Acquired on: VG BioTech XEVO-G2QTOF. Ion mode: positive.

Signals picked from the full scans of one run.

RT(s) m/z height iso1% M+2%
292 554.247 1.4e2 - -
292 602.238 4.1e2 - -
292 780.292 1.2e2 - -
293 501.209 3.1e2 - -
293 780.247 2.8e2 - -
293 780.274 2.0e2 - -
293 631.190 1.7e2 - -
293 511.191 4.2e2 - -
293 355.100 1.6e2 - -
293 465.187 1.6e2 - -
293 171.993 1.4e2 - -
294 502.275 1.5e2 - -
294 433.110 1.4e2 - -
294 655.174 2.6e2 - -
294 629.185 2.5e2 - -
295 133.103 3.0e2 - -
295 549.120 2.8e2 - -
295 323.259 2.4e2 - -
295 836.297 1.7e2 - -
295 819.287 1.5e2 - -
295 181.123 1.5e2 - -
295 593.182 1.5e2 - -
295 496.175 1.3e2 - -
295 577.301 1.2e2 - -
295 579.152 1.1e2 - -
295 495.158 4.1e2 - -
295 133.100 3.4e2 - -
295 195.135 2.0e2 - -
295 503.267 1.8e2 - -
295 629.199 1.8e2 - -
296 422.185 2.0e2 - -
296 629.176 1.9e2 - -
296 137.093 1.3e2 - -
296 618.220 1.2e2 - -
296 662.248 1.2e2 - -
296 618.235 3.4e2 49 -
296 582.212 2.0e2 - -
296 224.166 1.5e2 - -
296 579.179 1.4e2 - -
297 630.284 1.4e2 - -
297 153.126 1.2e2 - -
299 565.179 2.1e2 - -
300 666.188 2.9e2 - -
300 439.176 2.3e2 - -
300 225.147 2.2e2 - -
300 667.188 2.1e2 - -
300 121.102 1.6e2 - -
301 568.219 2.5e2 - -
301 628.153 2.2e2 - -
301 549.216 1.9e2 - -
301 175.149 1.8e2 - -
301 465.186 1.2e2 - -
303 763.135 2.8e2 - -
303 563.173 2.4e2 - -
303 171.146 1.6e2 - -
303 119.084 1.1e2 - -
304 548.218 1.6e2 - -
304 291.198 1.4e2 - -
305 595.193 3.3e2 - -
305 163.041 3.1e2 - -
305 547.223 2.0e2 - -
305 485.246 1.7e2 - -
305 515.233 1.2e2 - -
305 123.116 1.1e2 - -
307 550.205 3.0e2 - -
307 447.213 2.5e2 - -
307 566.212 1.8e2 - -
307 130.968 1.1e2 - -
309 590.134 4.2e2 - -
309 483.192 2.6e2 - -
309 1134.340 2.3e2 - -
309 550.227 1.6e2 - -
309 568.225 1.5e2 - -
309 670.220 1.2e2 - -
310 663.129 3.6e2 - -
310 590.156 2.8e2 - -
310 539.220 1.7e2 - -
311 158.960 4.4e2 - -
312 664.115 3.5e2 - -
312 155.106 1.8e2 - -
314 1117.329 3.6e2 56 86
314 449.110 2.6e2 - -
314 1135.347 1.8e2 - -
316 467.212 2.7e2 - -
316 561.179 2.6e2 - -
317 1039.399 3.0e2 - -
317 485.207 2.8e2 - -
317 1121.354 2.7e2 - -
317 253.148 1.7e2 - -
317 514.206 1.4e2 - -
318 611.192 2.2e2 - -
318 155.102 1.6e2 - -
318 225.147 1.5e2 - -
318 110.018 1.2e2 - -
319 209.151 2.0e2 - -
319 647.115 1.7e2 - -
319 163.034 1.6e2 - -
320 125.059 4.2e2 - -
320 576.298 3.4e2 - -
320 612.278 2.8e2 - -
